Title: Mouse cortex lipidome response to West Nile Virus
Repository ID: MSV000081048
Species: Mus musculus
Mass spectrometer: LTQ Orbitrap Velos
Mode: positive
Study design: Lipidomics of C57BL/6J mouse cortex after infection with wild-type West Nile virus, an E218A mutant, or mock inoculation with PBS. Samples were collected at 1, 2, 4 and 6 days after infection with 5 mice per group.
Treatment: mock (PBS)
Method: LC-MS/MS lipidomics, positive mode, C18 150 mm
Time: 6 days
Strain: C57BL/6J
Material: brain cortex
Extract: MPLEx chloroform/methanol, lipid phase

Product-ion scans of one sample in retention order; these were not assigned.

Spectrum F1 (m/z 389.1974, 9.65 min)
Mass,Relative intensity %
101.0592,2.4
175.0150,10.9
176.0178,9.5
177.0189,8.0
231.0776,2.4
232.0805,3.4
233.0829,4.8
276.0700,3.2
277.0719,10.9
331.1264,4.4
332.1328,34.5
333.1346,100.0
371.1888,3.2
389.1966,32.9

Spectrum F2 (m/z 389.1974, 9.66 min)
Mass,Relative intensity %
279.3047,11.1
331.1876,4.7
332.0783,30.9
333.1328,100.0
344.2233,16.7
357.2121,3.1
371.2618,7.5

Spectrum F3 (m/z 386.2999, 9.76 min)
Mass,Relative intensity %
185.1071,12.4
199.1526,6.3
210.2109,2.8
238.2052,3.7
247.1621,2.1
255.0985,2.3
276.2078,4.7
323.1914,31.2
330.2151,2.6
339.7738,3.5
341.1987,100.0
354.3737,3.4
368.3364,12.6
369.4087,7.2

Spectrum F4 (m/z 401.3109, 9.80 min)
Mass,Relative intensity %
200.9775,4.6
233.1056,21.9
247.1356,4.7
256.2235,4.3
257.2377,7.6
278.1534,3.3
299.1746,3.4
300.2831,14.3
301.2529,27.7
316.3326,3.5
318.1326,8.7
319.3060,3.4
329.1724,3.7
338.3425,5.5
355.3643,9.6
356.2633,10.7
357.3181,3.9
364.7406,5.3
369.3628,6.6
383.3519,100.0
384.2182,3.5
392.7632,4.0

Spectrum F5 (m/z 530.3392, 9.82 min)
Mass,Relative intensity %
172.0490,7.3
221.0800,100.0
222.0580,8.6
278.2179,7.0
342.3067,12.2
359.3195,14.4
370.3708,6.8
376.3704,10.1
385.0998,12.4
413.1389,7.5
445.2937,8.9
454.4166,31.6
467.1686,7.8
470.3835,11.7
472.3273,19.4
485.2961,25.3
498.3153,9.2
508.0666,6.4
508.6938,8.0
512.3113,60.9
513.3114,62.9
518.8798,16.3

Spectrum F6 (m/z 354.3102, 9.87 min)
Mass,Relative intensity %
103.0352,100.0
165.0022,2.8
175.0340,96.7
192.2375,4.3
194.1265,7.0
267.0816,6.7
268.9172,4.2
296.2453,2.0
301.1988,2.1
309.1036,2.7
319.3464,3.7
336.2199,18.5
337.3112,57.7

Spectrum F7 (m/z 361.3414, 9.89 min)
Mass,Relative intensity %
223.1484,2.5
261.1427,2.5
269.1427,5.5
278.2757,2.6
287.2965,4.3
316.2396,100.0
329.2828,8.0
343.2470,32.6
344.2581,5.7
361.3392,17.7

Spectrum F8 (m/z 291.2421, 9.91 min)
Mass,Relative intensity %
121.0897,3.7
129.0399,4.9
133.0703,5.8
135.0786,8.2
137.0435,4.6
149.0983,3.9
151.0329,5.2
163.0944,7.0
206.0497,6.4
208.1150,13.2
217.1575,6.2
221.0268,4.4
227.2145,6.4
231.1451,12.1
233.1974,7.5
235.2000,4.2
245.2679,9.3
247.2146,5.3
256.1133,6.3
263.2192,18.5
273.1476,74.4
274.1958,100.0

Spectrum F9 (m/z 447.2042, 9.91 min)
Mass,Relative intensity %
95.0255,2.2
123.0802,1.8
147.1165,1.8
161.0723,1.8
165.0309,25.7
170.1173,1.8
241.0618,8.3
297.1245,16.6
315.2315,4.8
318.2420,3.5
332.2579,3.7
335.0802,2.4
353.1871,83.4
391.1427,37.2
395.2935,2.8
412.3203,3.4
413.3041,13.0
430.3309,7.2
447.2050,100.0

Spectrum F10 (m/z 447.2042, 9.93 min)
Mass,Relative intensity %
289.1166,2.5
297.0811,2.7
318.3263,4.2
333.2404,2.6
335.0190,3.1
349.3305,9.1
353.1477,67.9
391.1130,100.0
395.3860,2.3
412.3793,7.9
413.3826,7.3
429.2469,12.6
430.3198,93.8
431.2221,3.1
447.2025,67.2

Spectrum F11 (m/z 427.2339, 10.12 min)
Mass,Relative intensity %
111.0500,3.8
129.0247,14.6
269.1297,100.0
287.1934,24.8
409.2657,12.4

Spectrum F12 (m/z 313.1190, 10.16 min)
Mass,Relative intensity %
83.0817,33.4
129.0782,3.2
175.0205,19.1
185.0784,4.1
187.0854,3.1
204.9821,7.0
225.1238,3.8
227.0073,4.7
231.1225,3.8
239.1763,5.0
257.0379,100.0
283.1405,6.1
294.2250,5.4
295.1694,63.0
296.2609,18.4

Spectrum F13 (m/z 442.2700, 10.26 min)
Mass,Relative intensity %
97.0464,13.5
175.1967,16.5
270.3150,20.1
307.3010,16.5
323.3572,34.2
330.1035,15.7
342.3737,55.9
357.1595,34.4
360.3204,12.7
361.4073,14.0
369.2003,18.9
379.1764,68.8
382.3226,53.2
384.3385,19.7
396.1759,19.0
397.3299,95.0
398.4675,15.0
404.3379,24.9
406.2425,21.7
407.2787,28.2
424.3702,100.0
425.3573,88.9

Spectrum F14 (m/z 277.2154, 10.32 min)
Mass,Relative intensity %
119.0439,4.6
137.0512,12.0
155.0949,4.5
162.2002,6.0
163.1795,5.5
165.2050,13.8
177.1361,5.6
179.1944,21.5
186.2212,4.1
215.1702,3.5
217.2664,6.6
221.1549,8.7
231.2226,7.4
235.2730,3.4
241.3014,8.3
243.1767,11.3
243.8543,3.7
248.2395,6.5
249.1528,3.2
260.3086,100.0
261.3004,50.3
274.2338,3.5

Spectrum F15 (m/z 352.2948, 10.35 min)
Mass,Relative intensity %
151.2001,4.8
152.9091,5.9
165.1510,5.7
166.1348,7.6
194.1822,19.4
208.1549,29.4
210.1039,62.5
211.9470,10.5
224.1117,15.1
225.1247,6.4
236.2284,11.5
251.1304,30.4
254.2956,5.2
265.1244,9.2
270.1402,6.0
289.2918,8.0
294.2740,24.8
310.9404,5.1
317.3106,6.2
334.4100,34.3
335.3437,63.9
352.2980,100.0

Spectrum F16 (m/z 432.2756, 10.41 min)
Mass,Relative intensity %
139.9843,2.6
169.9851,2.2
206.0232,7.9
210.0861,8.2
223.0510,3.1
227.1130,6.2
229.2057,7.1
293.2806,2.4
319.8315,2.2
320.9481,9.1
321.9626,5.5
322.9508,2.7
349.1396,45.2
387.2374,5.8
414.2980,8.8
415.2474,100.0

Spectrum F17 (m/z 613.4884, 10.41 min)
Mass,Relative intensity %
128.9530,11.4
150.1097,4.4
166.8729,5.5
186.2281,4.6
221.0889,6.8
284.0945,4.4
294.8395,5.6
300.2166,9.0
318.2265,100.0
336.2346,11.8
356.0688,13.0
357.0647,19.0
358.0681,9.4
421.9922,6.0
498.5154,4.7
509.2010,10.9
527.2116,39.0
577.4558,43.2
595.4682,16.2

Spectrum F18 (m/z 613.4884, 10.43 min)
Mass,Relative intensity %
227.0547,4.5
281.1028,4.8
336.3022,4.9
355.0804,11.2
356.1726,31.0
357.0780,45.4
358.0925,32.9
370.2736,6.7
374.0265,6.1
495.5657,7.9
513.4005,6.2
515.5306,4.6
527.3098,16.2
537.5646,11.0
554.3231,5.2
555.3366,10.5
568.5601,10.6
577.6329,75.3
581.4507,5.1
584.3164,5.1
595.5220,100.0
596.3240,9.3

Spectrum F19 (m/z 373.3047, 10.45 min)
Mass,Relative intensity %
149.1229,7.4
152.0992,7.1
156.1024,19.3
176.1049,9.1
187.0331,20.2
192.1886,7.8
225.1598,6.8
239.2733,7.4
241.0027,6.3
247.1679,7.9
274.1690,10.6
275.2371,96.9
292.2537,100.0
313.2120,6.3
315.2084,6.5
328.2655,31.7
330.1761,10.1
331.2621,9.2
353.4005,7.5
355.3553,56.3
356.1846,8.1
357.1537,29.2

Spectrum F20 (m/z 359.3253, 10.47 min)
Mass,Relative intensity %
233.0892,6.5
278.1675,2.9
296.2911,20.3
314.2099,100.0
315.0049,3.6
341.2318,9.1
342.1267,2.6

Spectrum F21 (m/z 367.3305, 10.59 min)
Mass,Relative intensity %
175.0965,2.1
224.9783,3.7
233.2411,2.7
294.1689,100.0
309.0349,5.8
322.2343,4.1
335.3065,3.0
339.9814,2.3
349.2698,24.3
350.2758,3.5

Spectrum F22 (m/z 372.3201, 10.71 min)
Mass,Relative intensity %
129.0736,9.3
147.0437,7.0
172.1238,11.1
216.1167,5.1
227.9691,7.0
241.1480,5.7
259.1930,19.5
260.1324,35.3
283.2331,4.3
295.2844,14.0
299.2515,21.5
300.1867,88.4
309.2476,22.6
313.1754,4.6
316.2217,6.0
322.2710,3.9
327.2415,54.6
336.3148,54.6
337.2261,6.5
354.2060,75.3
355.1086,25.2
356.1080,100.0

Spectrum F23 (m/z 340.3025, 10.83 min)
Mass,Relative intensity %
194.2292,7.7
199.1953,5.7
233.1588,3.1
240.1547,27.9
280.2654,9.9
285.1527,3.9
311.8773,2.5
322.2670,100.0
323.3269,8.2
338.2166,57.4

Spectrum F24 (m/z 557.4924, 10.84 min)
Mass,Relative intensity %
108.0613,0.8
157.1429,0.9
293.2255,0.9
303.2386,0.8
309.1769,0.8
311.2387,0.9
312.1076,1.0
385.2726,1.2
410.3524,1.3
411.3548,1.3
425.3676,1.0
428.3793,1.0
453.3573,1.3
495.4438,1.1
504.4207,1.0
505.4292,6.1
521.4529,1.7
522.4523,7.2
523.4407,29.8
539.4642,12.5
540.4666,31.7
557.4933,100.0

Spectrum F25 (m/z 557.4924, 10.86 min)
Mass,Relative intensity %
278.2661,3.7
279.2390,7.3
280.3027,3.6
311.2754,2.3
362.2874,2.8
385.3426,9.9
428.3542,2.6
481.4787,2.7
495.0193,3.0
497.3624,2.8
499.4730,6.9
504.4795,4.3
505.5647,4.7
512.4554,3.0
521.4659,6.8
522.4659,25.4
523.4807,20.1
539.4689,55.8
540.4477,100.0
541.4427,3.2
549.0223,2.6

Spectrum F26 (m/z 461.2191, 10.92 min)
Mass,Relative intensity %
109.0411,1.6
164.9203,1.5
165.0307,13.0
241.0616,3.7
297.1243,6.7
353.1868,57.1
405.1576,21.0
427.3197,3.2
444.3456,2.8
461.2207,100.0

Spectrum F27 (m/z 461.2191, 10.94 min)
Mass,Relative intensity %
235.0367,4.0
297.1174,3.3
346.2466,2.2
347.2477,3.9
353.1379,77.7
354.2359,2.3
363.3253,5.3
405.1485,100.0
406.2867,4.6
416.2310,3.6
426.3110,2.9
427.4186,2.5
429.3390,2.9
432.2371,2.2
443.2695,18.0
444.3426,48.0

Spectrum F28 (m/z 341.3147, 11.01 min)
Mass,Relative intensity %
128.1497,7.0
129.0169,7.2
167.2055,3.1
194.1421,2.3
261.1772,2.6
276.2334,3.3
278.1918,10.9
279.1987,100.0
279.8127,7.7
289.3331,4.2
294.1989,20.7
295.1964,3.6
297.2723,9.2
307.2673,2.7
324.1571,28.2
325.2219,35.2

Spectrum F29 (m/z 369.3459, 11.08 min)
Mass,Relative intensity %
90.0542,4.5
101.9938,2.8
109.1003,5.5
135.1156,3.3
147.1170,4.2
194.8376,3.0
227.0463,19.5
244.7590,3.0
257.0565,4.3
261.0695,3.4
280.2612,6.4
283.1111,2.7
305.1300,2.8
313.1187,21.9
327.0771,100.0
328.0808,8.6
369.3498,18.2

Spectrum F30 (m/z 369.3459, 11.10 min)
Mass,Relative intensity %
135.0702,5.3
161.1141,3.6
226.9452,14.1
250.7591,2.1
257.1194,4.2
270.3181,2.2
273.3121,2.4
278.3122,5.5
280.2573,51.8
281.1108,10.3
283.0604,10.2
296.3200,5.5
309.1427,6.2
311.0712,3.6
313.0688,100.0
323.3602,4.4
324.1988,12.3
327.0872,25.0
333.1635,4.3
339.3708,2.9
351.2697,32.1
352.3055,7.2

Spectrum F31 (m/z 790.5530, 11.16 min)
Mass,Relative intensity %
175.1612,2.3
233.1982,5.7
291.2411,3.8
349.2321,4.2
407.3531,5.5
523.3470,4.7
605.4522,100.0
606.2189,6.6
649.6152,8.3
666.6310,3.1
692.5958,2.4
703.4368,3.1
763.2039,2.8
772.6423,11.3
773.6261,48.7
774.3889,3.1
788.7998,2.4

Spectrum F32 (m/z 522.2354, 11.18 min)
Mass,Relative intensity %
195.0648,3.3
201.0616,5.3
223.9976,4.1
295.2608,3.6
334.2721,3.0
378.2546,3.3
392.2649,4.9
421.8496,3.2
424.5112,5.1
449.1342,100.0
464.2757,6.6
465.6654,3.4
466.2903,15.6
475.3466,4.3
477.3114,3.9
478.1135,3.6
487.4133,4.6
490.4328,3.7
503.4370,6.1
504.3772,62.9
505.1718,68.1
505.7943,3.3

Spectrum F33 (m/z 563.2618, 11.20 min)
Mass,Relative intensity %
283.2177,9.3
284.2705,14.1
318.2327,9.4
465.4443,22.2
478.3513,16.6
487.3504,14.8
489.5181,20.6
501.3604,27.7
502.4141,15.8
503.3607,9.6
505.4431,10.7
507.2452,100.0
517.2696,16.3
518.2970,35.8
519.2048,47.1
520.2049,19.3
526.9152,18.4
527.7481,14.3
531.4304,21.1
544.5207,17.1
545.3727,95.7
546.4162,52.5

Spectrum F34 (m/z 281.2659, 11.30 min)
Mass,Relative intensity %
142.0356,2.3
166.1101,3.2
176.1569,2.3
199.1740,2.2
222.1781,3.8
245.2959,9.6
246.2062,40.1
263.2156,22.1
264.1935,100.0

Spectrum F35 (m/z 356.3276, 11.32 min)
Mass,Relative intensity %
174.1092,21.9
216.1097,16.8
251.2132,30.0
254.1878,11.3
255.1511,25.4
268.0822,11.2
269.0271,23.3
279.3118,12.2
280.1535,16.7
284.2823,21.4
285.2873,13.2
296.3221,17.1
298.2424,20.2
305.3263,11.4
311.3662,66.0
312.1149,29.5
316.3181,18.4
321.2243,38.7
322.2353,59.7
324.3783,10.9
338.2909,100.0
339.3149,81.2

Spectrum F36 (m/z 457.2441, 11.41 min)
Mass,Relative intensity %
90.9449,4.8
104.8963,5.8
139.9077,5.2
140.1324,6.8
156.1378,100.0
157.1411,29.4
233.0839,11.7
245.3095,6.3
277.7130,5.0
284.7317,5.1
292.8240,6.1
390.3872,4.7
439.1504,6.2
439.2470,13.5
443.3036,7.1
457.2485,10.6

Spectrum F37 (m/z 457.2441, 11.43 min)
Mass,Relative intensity %
156.1337,17.4
157.1563,22.3
233.0481,8.6
234.1074,6.0
319.2676,8.6
320.2626,12.5
325.3318,11.6
334.9423,5.4
339.2770,10.0
369.3127,5.5
377.4182,6.7
383.2392,5.8
385.2253,6.2
397.3438,15.8
399.2913,6.0
401.4502,5.3
404.8322,5.7
412.2988,27.0
416.2955,5.7
422.3908,5.8
427.8282,5.0
439.3218,100.0

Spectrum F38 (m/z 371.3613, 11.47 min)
Mass,Relative intensity %
111.0765,2.1
128.9608,17.0
146.9699,12.2
172.0756,11.6
241.1079,17.5
259.1472,74.6
280.2858,6.0
294.2849,2.7
315.0561,97.9
326.0972,14.1
329.0183,4.3
336.2207,2.2
353.2497,11.4
355.0267,100.0

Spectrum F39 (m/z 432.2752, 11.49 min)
Mass,Relative intensity %
140.0205,3.2
170.0766,2.6
206.1000,6.9
210.1008,8.0
223.0276,3.9
227.1658,6.4
229.1931,7.3
293.2414,2.2
320.8779,3.3
349.1528,41.4
414.3763,4.3
415.2430,100.0

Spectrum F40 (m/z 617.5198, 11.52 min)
Mass,Relative intensity %
267.0828,3.2
311.1201,3.2
319.8501,4.1
321.3046,5.9
414.0420,3.8
428.4757,4.3
476.9662,3.2
489.2710,3.9
498.3614,3.2
509.3945,5.8
519.4847,5.3
525.2356,4.9
532.2007,6.1
541.3690,7.1
557.0912,10.0
559.0406,7.0
561.2556,3.4
570.5676,5.0
571.4037,5.2
581.4927,48.1
599.5373,100.0
600.5549,23.2

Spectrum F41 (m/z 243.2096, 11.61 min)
Mass,Relative intensity %
95.1249,2.7
111.1204,2.8
119.0125,10.1
121.0939,24.1
129.0270,4.3
131.1319,31.7
135.1721,6.1
145.1279,42.7
147.0971,6.0
161.0608,65.1
166.0987,4.8
173.1952,100.0
175.1976,16.5
187.2156,86.1
201.1963,29.5
215.1745,53.1
225.2235,9.6

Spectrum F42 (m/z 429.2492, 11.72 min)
Mass,Relative intensity %
98.9840,100.0
149.0444,8.2
167.0546,2.3
208.9525,50.0
233.0836,6.5
318.9211,6.9
341.0168,12.9
359.0277,25.2

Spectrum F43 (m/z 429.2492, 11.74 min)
Mass,Relative intensity %
208.9660,10.6
233.1005,4.3
318.8743,100.0
340.9799,26.2
397.3338,3.3
411.3672,7.5

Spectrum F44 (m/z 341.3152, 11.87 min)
Mass,Relative intensity %
181.0980,14.3
199.2271,2.2
239.1133,9.6
251.1615,6.6
253.1106,9.4
255.0691,5.9
260.0399,11.6
267.2105,4.1
269.1109,45.6
282.2920,7.7
285.3015,18.6
299.1842,8.6
313.2066,13.5
323.2715,100.0
324.2506,41.9
324.9524,27.6
326.0219,5.6

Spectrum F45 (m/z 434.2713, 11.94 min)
Mass,Relative intensity %
142.0411,3.4
170.0797,2.0
208.0406,7.8
210.1366,7.4
211.0640,4.1
225.0919,4.6
227.2102,6.5
229.2648,5.3
293.2667,2.4
320.8921,7.5
321.9339,13.2
322.8993,12.6
323.9108,4.8
350.2248,3.2
351.2383,46.1
378.1518,6.0
416.3828,9.7
417.2534,100.0
418.0801,2.8
434.2695,91.0

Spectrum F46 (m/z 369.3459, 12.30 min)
Mass,Relative intensity %
92.0325,2.9
93.8831,2.6
95.0855,4.5
97.1026,3.2
109.1008,3.9
128.9528,5.0
147.1162,15.8
166.0764,3.3
166.9242,2.8
181.0255,65.3
224.8599,2.8
229.2597,3.3
243.2077,3.0
278.8265,3.1
313.1162,6.4
327.0773,100.0
354.7209,3.2
365.4249,2.9
369.3476,17.2

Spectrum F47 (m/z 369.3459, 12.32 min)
Mass,Relative intensity %
100.1320,2.7
180.9584,3.6
201.0569,3.1
209.0477,2.1
257.1510,4.3
278.2157,2.3
280.2275,2.1
281.0582,2.4
283.1559,2.3
287.2194,3.4
296.1920,100.0
299.2325,2.4
305.2632,3.9
309.1888,3.3
311.0634,2.1
313.0458,23.5
323.1653,4.3
327.0887,22.6
333.2454,2.9
341.1891,2.5
351.2809,23.7
352.2508,4.2

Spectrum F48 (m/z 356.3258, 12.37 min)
Mass,Relative intensity %
137.1513,8.0
169.0131,3.7
171.1088,3.8
209.0968,5.5
243.1489,4.6
256.1465,6.9
266.1850,7.6
268.0370,13.9
280.3515,17.9
292.2416,10.1
293.3397,4.4
296.3466,9.7
298.3670,6.7
300.2720,4.7
311.3307,100.0
312.2089,9.4
315.1973,4.2
318.3164,23.3
321.2477,8.5
324.3068,5.7
338.2841,36.1
339.3932,25.6

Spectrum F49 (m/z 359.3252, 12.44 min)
Mass,Relative intensity %
128.1088,84.5
149.1708,13.4
151.0710,15.7
153.1584,14.3
156.1160,8.0
167.1502,6.2
168.0925,25.0
169.0690,12.5
170.0898,63.5
184.0835,31.0
186.1151,24.7
187.1433,8.4
188.1675,6.1
229.2286,6.4
261.3077,7.0
278.2641,8.2
279.2732,47.8
280.3487,32.5
296.2473,100.0
313.1358,6.4
314.1685,34.9
341.2067,36.5

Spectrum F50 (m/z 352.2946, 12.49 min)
Mass,Relative intensity %
94.9986,14.8
114.9558,14.9
164.8613,26.1
226.0787,29.8
236.1867,57.1
265.1752,29.0
270.2363,17.4
277.0374,78.3
278.1521,100.0
279.3202,35.1
280.1783,16.3
281.1497,14.8
282.1354,20.7
288.8487,39.4
296.2131,59.8
316.1881,20.5
317.3372,40.7
332.1133,15.0
333.2727,45.3
334.2418,97.6
335.2328,36.2
335.9259,21.5

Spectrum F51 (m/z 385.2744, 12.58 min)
Mass,Relative intensity %
131.0587,2.6
145.0116,2.4
171.0681,2.4
241.1500,4.3
259.2178,4.0
295.2019,4.9
311.3761,3.7
313.2190,100.0
329.2524,2.2
331.3876,2.7
339.3099,4.3
340.2180,18.2
349.3003,2.1
367.2930,76.6
368.3275,5.1

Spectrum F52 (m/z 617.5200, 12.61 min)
Mass,Relative intensity %
138.1428,3.6
200.1995,5.6
230.1396,3.2
302.2314,14.5
320.2422,100.0
328.0165,3.2
338.2529,13.1
460.2854,3.0
542.6917,3.5
581.4869,66.4
583.3190,3.3
599.4971,30.4

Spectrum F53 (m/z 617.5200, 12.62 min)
Mass,Relative intensity %
302.2357,5.8
320.2755,15.1
581.5804,75.2
599.5656,100.0
600.5553,8.4

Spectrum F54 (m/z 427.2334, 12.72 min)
Mass,Relative intensity %
110.9544,2.6
128.9353,17.3
141.1806,2.6
269.1453,100.0
287.2115,21.3
315.3282,3.2
342.2835,8.9
381.3575,2.1
382.2782,3.7
409.2184,11.4

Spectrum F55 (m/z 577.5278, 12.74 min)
Mass,Relative intensity %
123.0729,5.7
135.0618,7.2
217.9240,12.4
221.1815,9.7
239.1802,12.4
265.2677,25.0
280.1677,12.0
282.1696,11.9
297.3015,6.5
378.3201,5.9
391.4675,5.8
448.7086,7.0
467.2050,90.4
468.2280,5.0
503.4007,4.8
520.0567,5.2
532.4016,8.7
542.7666,5.9
545.4541,13.1
559.5630,100.0
560.4846,69.1
561.3940,8.0

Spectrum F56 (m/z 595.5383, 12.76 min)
Mass,Relative intensity %
184.0696,38.1
220.0955,10.4
260.2155,31.1
278.2046,9.7
298.2135,20.8
299.1129,14.0
318.2116,10.0
378.4190,9.7
396.4003,69.6
415.2978,20.1
449.3391,11.9
481.2910,10.4
488.3002,15.1
493.2470,17.2
494.2623,48.1
535.4953,15.2
537.3143,31.3
539.3571,30.4
550.4020,20.4
576.8693,11.0
577.5652,100.0
578.4240,37.2

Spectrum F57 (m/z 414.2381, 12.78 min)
Mass,Relative intensity %
269.2079,9.9
270.0864,7.1
284.1661,5.0
287.3414,3.7
301.1067,4.7
310.1551,5.0
313.0676,19.8
325.1226,9.1
334.1418,4.8
336.1128,80.7
351.3722,14.5
352.2978,51.8
354.1583,54.4
355.2519,5.2
356.1893,5.0
358.2211,7.3
369.1997,46.4
382.4503,4.0
387.1264,3.5
396.1766,100.0
397.3030,7.5
412.0619,7.8

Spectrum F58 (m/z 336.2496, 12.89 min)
Mass,Relative intensity %
129.1598,6.7
151.1183,3.0
154.0808,6.7
164.1836,13.7
165.1147,11.6
168.1938,14.0
180.0751,17.6
182.0582,12.3
194.0413,37.9
208.2058,42.2
218.1027,5.4
220.1078,88.1
262.0864,9.9
264.3098,9.0
290.1082,9.8
291.1465,26.8
318.3001,100.0
319.2203,14.9

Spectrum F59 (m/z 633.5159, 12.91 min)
Mass,Relative intensity %
177.1439,13.2
267.2416,10.7
293.3063,29.1
318.1360,28.6
321.2552,12.2
334.2980,8.7
336.2428,85.1
349.3710,15.8
352.2978,16.5
354.2065,8.5
445.2313,8.2
477.5200,19.6
491.1343,11.0
546.3685,12.6
547.0815,6.9
559.3789,13.0
598.2572,14.9
601.3366,9.8
613.4980,13.7
615.3544,100.0
616.4880,42.7
631.5996,55.7

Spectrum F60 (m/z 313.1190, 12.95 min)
Mass,Relative intensity %
128.9937,2.5
158.9690,18.0
187.0203,3.8
205.0515,3.3
215.0672,100.0
239.1482,8.5
241.2624,10.3
257.1102,16.1
280.2821,2.7
294.2724,3.6
295.2479,25.3

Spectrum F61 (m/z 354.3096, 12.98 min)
Mass,Relative intensity %
109.0003,10.4
111.1447,5.6
118.9236,14.3
136.9720,7.1
158.0826,6.5
175.1750,69.7
208.0554,8.3
212.1795,10.2
222.2131,12.2
255.9306,20.2
260.0069,13.5
267.0343,22.1
280.0548,8.3
291.1740,14.5
296.2585,41.9
298.3370,5.5
301.3204,7.0
306.0341,6.1
309.3024,13.0
318.3509,63.7
336.2952,83.5
337.2728,100.0

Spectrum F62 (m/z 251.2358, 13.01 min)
Mass,Relative intensity %
93.0697,17.9
95.0490,6.2
95.0853,55.1
97.0646,11.3
97.1010,19.4
107.0852,20.4
109.1008,30.0
121.1009,24.4
123.1164,12.7
135.1164,40.4
139.1111,7.7
141.1270,5.7
149.1321,12.0
153.0698,13.7
153.1269,100.0
163.1477,5.9
169.1582,42.3
181.1582,7.7
223.9770,6.0
233.0352,12.5
233.2259,17.8
241.9868,22.8

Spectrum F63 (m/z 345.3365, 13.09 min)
Mass,Relative intensity %
98.0695,20.4
108.0104,22.5
189.1268,21.0
207.1073,45.4
217.0978,26.4
246.1457,100.0
282.2704,46.2
298.2132,92.1
299.0427,25.0
345.3368,26.8
